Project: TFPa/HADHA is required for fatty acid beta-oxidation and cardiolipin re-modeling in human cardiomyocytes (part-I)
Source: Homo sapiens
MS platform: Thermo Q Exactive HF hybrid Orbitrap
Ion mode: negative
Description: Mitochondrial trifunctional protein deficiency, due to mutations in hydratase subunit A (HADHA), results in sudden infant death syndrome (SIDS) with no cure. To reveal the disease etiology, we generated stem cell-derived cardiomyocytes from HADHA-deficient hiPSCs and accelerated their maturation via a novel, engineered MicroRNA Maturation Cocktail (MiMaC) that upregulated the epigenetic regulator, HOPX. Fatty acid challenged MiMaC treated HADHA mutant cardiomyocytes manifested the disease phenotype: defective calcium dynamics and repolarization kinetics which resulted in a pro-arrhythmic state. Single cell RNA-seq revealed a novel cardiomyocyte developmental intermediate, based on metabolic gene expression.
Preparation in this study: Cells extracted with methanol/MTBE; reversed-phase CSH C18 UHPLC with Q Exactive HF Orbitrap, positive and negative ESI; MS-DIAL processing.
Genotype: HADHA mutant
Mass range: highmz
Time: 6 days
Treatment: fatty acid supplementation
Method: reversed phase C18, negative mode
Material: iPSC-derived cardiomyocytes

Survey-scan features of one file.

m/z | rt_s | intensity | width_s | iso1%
1610.0723 | 261 | 1.0e5 | 3 | 80
1765.0500 | 261 | 8.2e4 | 4 | 120
1524.0851 | 261 | 5.8e4 | 3 | 88
1523.0817 | 261 | 2.6e4 | 2 | -
1538.0420 | 261 | 2.0e4 | 4 | -
1759.0297 | 261 | 2.6e4 | 4 | 139
1843.0518 | 262 | 1.9e4 | 4 | -
1670.0614 | 262 | 1.3e5 | 3 | -
1564.0591 | 262 | 1.2e5 | 3 | -
1621.0511 | 262 | 5.5e4 | 4 | 97
1826.0712 | 262 | 5.4e4 | 5 | 95
1556.1091 | 262 | 3.5e4 | 2 | 79
1761.0382 | 262 | 2.9e4 | 3 | 63
1571.0335 | 262 | 2.8e4 | 3 | 103
1779.0780 | 262 | 2.6e4 | 2 | -
1802.0201 | 262 | 2.6e4 | 8 | -
1606.1276 | 262 | 2.5e4 | 4 | 96
1481.9868 | 262 | 2.3e4 | 2 | 69
1657.0727 | 262 | 2.2e4 | 1 | -
1709.0130 | 262 | 2.2e4 | 2 | 93
1510.0183 | 262 | 2.1e4 | 3 | 47
1791.0388 | 262 | 1.9e4 | 1 | 125
1737.0091 | 262 | 1.7e4 | 3 | -
1955.2776 | 262 | 1.9e4 | 2 | 122
1715.0257 | 262 | 8.9e4 | 3 | 110
1587.0443 | 262 | 4.9e4 | 3 | 90
1540.0532 | 262 | 4.4e4 | 4 | 59
1248.7271 | 262 | 3.0e4 | 2 | 50
1714.0181 | 262 | 2.8e4 | 2 | -
1668.0998 | 262 | 2.2e4 | 2 | -
1323.7134 | 262 | 2.1e4 | 2 | 110
1650.0735 | 262 | 2.0e4 | 3 | 64
1644.0313 | 262 | 2.0e4 | 5 | -
1353.7509 | 262 | 1.3e5 | 2 | 69
1293.7297 | 262 | 9.4e4 | 2 | 65
1367.7670 | 262 | 9.0e4 | 2 | 80
1568.0796 | 262 | 5.7e4 | 3 | 38
1339.7349 | 262 | 4.8e4 | 2 | 65
1582.1257 | 262 | 3.5e4 | 2 | 60
1343.7245 | 262 | 3.0e4 | 2 | 90
1777.0649 | 262 | 3.0e4 | 1 | 65
1283.7014 | 262 | 2.5e4 | 2 | 93
1370.7397 | 262 | 2.5e4 | 2 | -
1385.7257 | 262 | 2.3e4 | 2 | 76
1389.7469 | 262 | 2.2e4 | 2 | 80
1508.0057 | 262 | 2.2e4 | 4 | -
1375.7319 | 262 | 2.0e4 | 2 | 67
1329.7151 | 262 | 1.9e4 | 2 | 61
1780.0905 | 262 | 1.8e4 | 3 | -
1383.7336 | 262 | 1.7e4 | 1 | -
1753.0125 | 262 | 1.7e4 | 1 | 60
1247.7236 | 263 | 4.2e4 | 2 | -
1644.1044 | 263 | 3.0e4 | 2 | 39
1805.0357 | 263 | 1.8e4 | 5 | -
1592.0805 | 263 | 3.1e4 | 3 | -
1817.0754 | 263 | 2.5e4 | 1 | 69
1620.0260 | 263 | 1.9e4 | 2 | -
1597.0477 | 263 | 5.0e4 | 2 | 90
1709.1038 | 263 | 3.2e4 | 2 | -
1853.0638 | 263 | 3.0e4 | 1 | 70
1632.1487 | 263 | 2.5e4 | 2 | 97
1830.0559 | 263 | 1.9e4 | 3 | -
1876.0870 | 264 | 1.0e5 | 2 | 104
1668.1067 | 264 | 6.3e4 | 3 | -
1810.0559 | 264 | 4.0e4 | 2 | -
1862.0758 | 264 | 2.6e4 | 1 | 81
1812.0583 | 264 | 2.1e4 | 3 | -
1735.1027 | 264 | 1.8e4 | 2 | -
1663.1058 | 264 | 1.3e5 | 2 | 52
1693.1120 | 264 | 1.2e5 | 2 | 88
1872.0743 | 264 | 4.3e4 | 5 | 73
1710.1059 | 265 | 1.2e5 | 2 | 115
1532.0030 | 265 | 8.0e4 | 3 | 78
1741.1054 | 265 | 3.3e4 | 2 | -
1772.4787 | 265 | 1.2e5 | 3 | 157
1870.0718 | 265 | 8.6e4 | 5 | -
1669.0429 | 265 | 8.4e4 | 4 | -
1760.1044 | 265 | 5.2e4 | 2 | 113
1732.1018 | 265 | 4.2e4 | 2 | -
1772.5642 | 265 | 7.6e4 | 2 | -
1792.8369 | 265 | 4.5e4 | 3 | -
1742.1142 | 265 | 4.1e4 | 2 | -
1771.7319 | 266 | 1.4e5 | 3 | 110
1773.5637 | 266 | 7.9e4 | 2 | -
1775.4072 | 266 | 7.1e4 | 4 | -
1779.1196 | 266 | 5.1e4 | 3 | -
1740.0820 | 266 | 4.5e4 | 1 | -
1758.1080 | 266 | 4.0e4 | 4 | -
1866.8529 | 266 | 3.7e4 | 2 | -
1867.9507 | 266 | 3.6e4 | 2 | -
1757.0861 | 266 | 1.8e4 | 4 | -
1534.0174 | 266 | 6.0e4 | 6 | -
1754.1196 | 266 | 3.8e4 | 2 | -
1773.2212 | 266 | 1.1e5 | 2 | -
1803.1322 | 266 | 5.1e4 | 2 | -
1772.6493 | 266 | 6.4e4 | 2 | 64
1871.0740 | 266 | 6.3e4 | 5 | -
1774.4908 | 267 | 9.5e4 | 1 | -
1878.0902 | 267 | 5.3e4 | 2 | -
1786.1193 | 267 | 5.0e4 | 3 | 120
